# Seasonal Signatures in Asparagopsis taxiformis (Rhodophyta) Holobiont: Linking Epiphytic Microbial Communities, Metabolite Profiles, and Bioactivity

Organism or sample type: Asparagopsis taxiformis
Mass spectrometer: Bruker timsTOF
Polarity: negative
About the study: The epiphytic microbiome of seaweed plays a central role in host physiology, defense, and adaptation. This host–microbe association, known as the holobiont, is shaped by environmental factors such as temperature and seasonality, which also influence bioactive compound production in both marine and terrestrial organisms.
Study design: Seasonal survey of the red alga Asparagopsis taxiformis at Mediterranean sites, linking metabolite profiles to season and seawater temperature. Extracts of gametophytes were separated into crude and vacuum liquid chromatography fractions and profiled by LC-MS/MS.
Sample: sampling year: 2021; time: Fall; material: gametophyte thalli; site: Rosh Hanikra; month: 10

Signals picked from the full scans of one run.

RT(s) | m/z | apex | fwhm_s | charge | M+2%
623 | 847.559 | 4.8e3 | 9 | - | -
623 | 832.323 | 4.7e3 | 32 | 1 | -
625 | 621.437 | 4.7e4 | 8 | 1 | 9
625 | 683.492 | 3.5e4 | 9 | 1 | 14
625 | 607.422 | 3.5e4 | 8 | 1 | -
625 | 597.392 | 1.2e4 | 6 | 1 | 39
625 | 377.295 | 6.1e3 | 77 | - | -
625 | 873.576 | 5.8e3 | 9 | 1 | -
627 | 297.280 | 5.5e4 | 9 | 1 | -
627 | 779.495 | 1.1e4 | 13 | 1 | -
627 | 443.845 | 8.1e3 | 13 | 2 | -
629 | 519.391 | 3.5e5 | 114 | 1 | 12
629 | 829.510 | 8.3e4 | 8 | 1 | 16
629 | 449.294 | 5.7e4 | 119 | - | -
629 | 815.495 | 4.9e4 | 8 | 1 | 16
629 | 689.579 | 2.8e4 | 88 | - | -
629 | 805.466 | 1.7e4 | 8 | 1 | 45
629 | 580.359 | 1.2e4 | 96 | 1 | 13
629 | 769.489 | 8.6e3 | 9 | 1 | -
629 | 663.487 | 8.3e3 | 90 | 1 | -
629 | 661.473 | 5.9e3 | 11 | - | -
631 | 645.477 | 9.5e4 | 8 | 1 | 12
631 | 759.522 | 6.6e3 | 13 | 1 | -
631 | 564.463 | 6.0e3 | 15 | 1 | -
633 | 329.288 | 1.1e5 | 43 | 1 | 6
633 | 671.492 | 8.2e4 | 11 | 1 | 15
633 | 422.840 | 2.8e4 | 9 | 2 | -
633 | 668.318 | 8.9e3 | 11 | 1 | -
633 | 216.833 | 7.1e3 | 73 | - | -
633 | 682.333 | 6.4e3 | 11 | 1 | -
633 | 687.488 | 6.0e3 | 9 | 1 | -
633 | 846.685 | 4.6e3 | 7 | - | -
635 | 633.437 | 9.0e3 | 9 | 1 | -
635 | 851.550 | 6.4e3 | 24 | - | -
635 | 619.421 | 6.2e3 | 11 | - | -
635 | 832.677 | 5.9e3 | 91 | - | -
635 | 570.510 | 4.3e3 | 13 | - | -
636 | 805.504 | 6.2e3 | 34 | 1 | -
636 | 218.831 | 4.6e3 | 107 | - | -
638 | 579.357 | 2.5e4 | 115 | - | -
638 | 547.422 | 8.1e3 | 94 | 1 | -
638 | 861.575 | 5.0e3 | 9 | 1 | -
640 | 687.578 | 1.2e5 | 87 | - | -
640 | 659.492 | 6.6e4 | 13 | 1 | 13
640 | 435.848 | 5.0e4 | 11 | 2 | -
640 | 365.285 | 2.3e4 | 13 | 1 | -
640 | 326.270 | 9.6e3 | 11 | 1 | -
640 | 831.674 | 8.8e3 | 93 | - | -
640 | 872.700 | 8.5e3 | 9 | 1 | -
640 | 465.858 | 8.4e3 | 8 | 2 | -
640 | 855.526 | 5.8e3 | 8 | - | -
640 | 849.575 | 4.7e3 | 8 | - | -
642 | 747.517 | 5.8e4 | 9 | 1 | 12
642 | 112.986 | 2.1e4 | 71 | - | -
642 | 721.501 | 1.4e4 | 11 | 1 | 17
642 | 311.296 | 9.1e3 | 17 | - | -
642 | 769.546 | 5.8e3 | 15 | 1 | -
644 | 773.533 | 1.1e5 | 9 | 1 | 14
644 | 935.406 | 1.0e4 | 9 | 1 | 40
644 | 409.368 | 6.8e3 | 9 | - | -
644 | 444.853 | 6.5e3 | 8 | 2 | -
646 | 654.302 | 2.6e4 | 9 | - | -
646 | 864.521 | 1.2e4 | 35 | 1 | 16
646 | 588.341 | 1.1e4 | 68 | - | -
646 | 478.866 | 9.6e3 | 6 | - | -
646 | 162.982 | 9.0e3 | 7 | - | -
646 | 429.848 | 7.0e3 | 6 | - | -
646 | 851.508 | 5.5e3 | 42 | 1 | -
646 | 621.475 | 5.3e3 | 17 | 1 | -
646 | 859.534 | 4.2e3 | 7 | - | -
648 | 511.359 | 5.3e4 | 65 | 1 | 11
648 | 653.458 | 1.7e4 | 47 | - | -
648 | 802.523 | 8.8e3 | 7 | - | -
648 | 729.625 | 7.6e3 | 58 | - | -
648 | 643.575 | 5.8e3 | 51 | 1 | -
648 | 837.536 | 5.4e3 | 24 | - | -
649 | 336.327 | 9.0e4 | 7 | 1 | -
649 | 677.549 | 5.4e4 | 40 | 1 | 53
649 | 396.348 | 2.1e4 | 7 | 1 | -
649 | 680.619 | 1.5e4 | 37 | 1 | 13
649 | 840.476 | 1.4e4 | 19 | 1 | 42
649 | 804.499 | 1.1e4 | 35 | - | -
649 | 552.463 | 8.1e3 | 11 | 1 | -
651 | 718.314 | 1.3e6 | 15 | 1 | 5
651 | 704.298 | 5.9e5 | 17 | 1 | 5
651 | 635.452 | 4.8e5 | 7 | 1 | 10
651 | 621.437 | 4.0e5 | 7 | 1 | 9
651 | 312.291 | 3.0e5 | 15 | 1 | 2
651 | 694.270 | 1.2e5 | 13 | 1 | 33
651 | 611.408 | 1.1e5 | 7 | 1 | 36
651 | 423.027 | 5.6e4 | 17 | 1 | -
651 | 239.078 | 4.0e4 | 75 | 1 | 12
651 | 575.431 | 2.3e4 | 7 | 1 | -
651 | 365.164 | 1.7e4 | 78 | 1 | -
651 | 598.275 | 1.6e4 | 17 | 1 | -
651 | 716.602 | 1.3e4 | 47 | 1 | 48
651 | 409.012 | 1.2e4 | 17 | - | -
651 | 850.505 | 9.7e3 | 41 | - | -
651 | 726.625 | 8.9e3 | 40 | 1 | -
651 | 578.269 | 7.2e3 | 15 | 1 | -
651 | 638.287 | 5.8e3 | 15 | - | -
653 | 509.362 | 1.2e5 | 65 | 1 | -
653 | 305.198 | 6.0e4 | 86 | 1 | -
653 | 685.507 | 3.0e4 | 9 | 1 | 13
653 | 641.573 | 2.9e4 | 54 | 1 | -
653 | 593.373 | 2.7e4 | 56 | 1 | 22
653 | 1175.775 | 1.8e4 | 15 | 1 | 31
653 | 655.457 | 8.4e3 | 56 | - | -
653 | 654.461 | 8.2e3 | 48 | - | -
653 | 875.590 | 7.8e3 | 8 | - | -
653 | 740.640 | 6.3e3 | 42 | 1 | -
653 | 705.583 | 6.0e3 | 35 | 1 | 32
653 | 821.645 | 4.9e3 | 42 | 1 | 68
653 | 737.469 | 4.8e3 | 49 | 1 | -
653 | 723.454 | 4.2e3 | 90 | - | -
655 | 533.406 | 2.4e5 | 57 | 1 | 13
655 | 533.352 | 5.7e4 | 51 | 1 | 17
655 | 587.339 | 2.4e4 | 66 | - | -
655 | 551.362 | 2.2e4 | 50 | 1 | 18
655 | 484.305 | 1.7e4 | 8 | 1 | -
655 | 457.861 | 1.2e4 | 13 | 2 | -
655 | 589.337 | 1.2e4 | 70 | 1 | 16
655 | 655.305 | 8.2e3 | 9 | - | -
655 | 611.329 | 7.5e3 | 63 | - | -
655 | 857.563 | 6.5e3 | 6 | - | -
655 | 701.541 | 5.0e3 | 45 | 1 | -
655 | 833.523 | 4.9e3 | 9 | - | -
655 | 843.546 | 4.8e3 | 6 | - | -
655 | 435.384 | 4.4e3 | 11 | - | -
657 | 473.385 | 3.1e5 | 68 | 1 | 11
657 | 617.482 | 1.0e5 | 87 | 1 | 21
657 | 881.541 | 7.9e4 | 8 | 1 | 18
657 | 867.525 | 5.3e4 | 8 | 1 | 16
657 | 857.497 | 1.8e4 | 8 | 1 | 46
657 | 811.512 | 1.1e4 | 11 | 1 | 36
657 | 704.595 | 9.6e3 | 55 | - | -
657 | 417.340 | 7.0e3 | 75 | - | -
657 | 730.627 | 4.9e3 | 58 | 1 | -
657 | 221.067 | 4.7e3 | 64 | - | -
659 | 835.557 | 4.8e4 | 11 | 1 | 16
659 | 821.540 | 3.2e4 | 11 | 1 | 18
659 | 677.449 | 8.4e3 | 51 | 1 | 37
659 | 549.383 | 5.1e3 | 96 | 1 | -
659 | 172.843 | 5.0e3 | 74 | - | -
659 | 761.577 | 5.0e3 | 71 | 1 | 45
659 | 761.534 | 4.3e3 | 21 | - | -
661 | 915.598 | 1.8e5 | 8 | 1 | 20
661 | 701.593 | 1.2e5 | 58 | 1 | 22
661 | 961.603 | 3.4e4 | 8 | 1 | -
661 | 785.669 | 3.0e4 | 74 | 1 | 27
661 | 951.574 | 2.6e4 | 8 | 1 | 48
661 | 831.525 | 1.3e4 | 13 | 1 | -
661 | 114.934 | 1.2e4 | 44 | - | -
661 | 662.327 | 9.2e3 | 9 | 1 | -
661 | 648.311 | 9.1e3 | 11 | 1 | -
661 | 442.856 | 8.5e3 | 13 | 2 | -
661 | 913.583 | 7.4e3 | 6 | - | -
661 | 755.495 | 7.0e3 | 7 | - | -
661 | 668.318 | 6.5e3 | 11 | 1 | -
661 | 527.446 | 5.8e3 | 36 | - | -
661 | 509.261 | 5.7e3 | 128 | - | -
661 | 307.196 | 5.6e3 | 75 | - | -
661 | 597.368 | 4.9e3 | 51 | - | -
661 | 741.479 | 4.8e3 | 7 | - | -
663 | 311.296 | 1.5e5 | 9 | - | -
663 | 815.588 | 4.8e4 | 20 | 1 | 14
663 | 673.508 | 4.4e4 | 7 | 1 | 11
663 | 801.572 | 3.2e4 | 22 | 1 | 15
663 | 450.296 | 2.2e4 | 116 | - | -
663 | 464.868 | 1.2e4 | 7 | 2 | -
663 | 100.934 | 1.1e4 | 77 | - | -
663 | 380.714 | 9.1e3 | 46 | - | -
663 | 817.510 | 8.8e3 | 13 | 1 | -
663 | 391.358 | 8.3e3 | 11 | 1 | -
663 | 161.100 | 8.2e3 | 53 | - | -
663 | 689.503 | 6.9e3 | 9 | - | -
665 | 116.928 | 2.2e5 | 46 | - | -
665 | 436.855 | 3.6e4 | 9 | 2 | -
665 | 715.609 | 1.3e4 | 78 | - | -
665 | 791.542 | 1.2e4 | 28 | 1 | 44
665 | 619.232 | 6.3e3 | 21 | 1 | 71
665 | 874.715 | 5.7e3 | 7 | - | -
665 | 699.523 | 4.8e3 | 11 | 1 | -
666 | 688.581 | 6.4e4 | 87 | - | -
666 | 337.311 | 4.0e4 | 8 | 1 | -
666 | 117.929 | 2.6e4 | 46 | - | -
668 | 781.509 | 1.4e4 | 8 | 1 | 14
668 | 767.494 | 1.1e4 | 8 | 1 | -
668 | 690.579 | 1.1e4 | 87 | - | -
668 | 564.344 | 5.6e3 | 6 | - | -
668 | 629.261 | 5.4e3 | 20 | 1 | 57
668 | 583.256 | 5.2e3 | 21 | 1 | 58
670 | 353.342 | 3.0e5 | 12 | 1 | 3
670 | 623.452 | 2.1e4 | 9 | 1 | 10
670 | 575.432 | 9.6e3 | 11 | 1 | -
671 | 434.309 | 1.5e4 | 7 | 1 | -
671 | 364.322 | 5.8e3 | 6 | - | -
671 | 130.944 | 5.2e3 | 45 | - | -
674 | 449.863 | 1.1e4 | 8 | 2 | -
674 | 787.548 | 5.0e3 | 8 | 1 | -
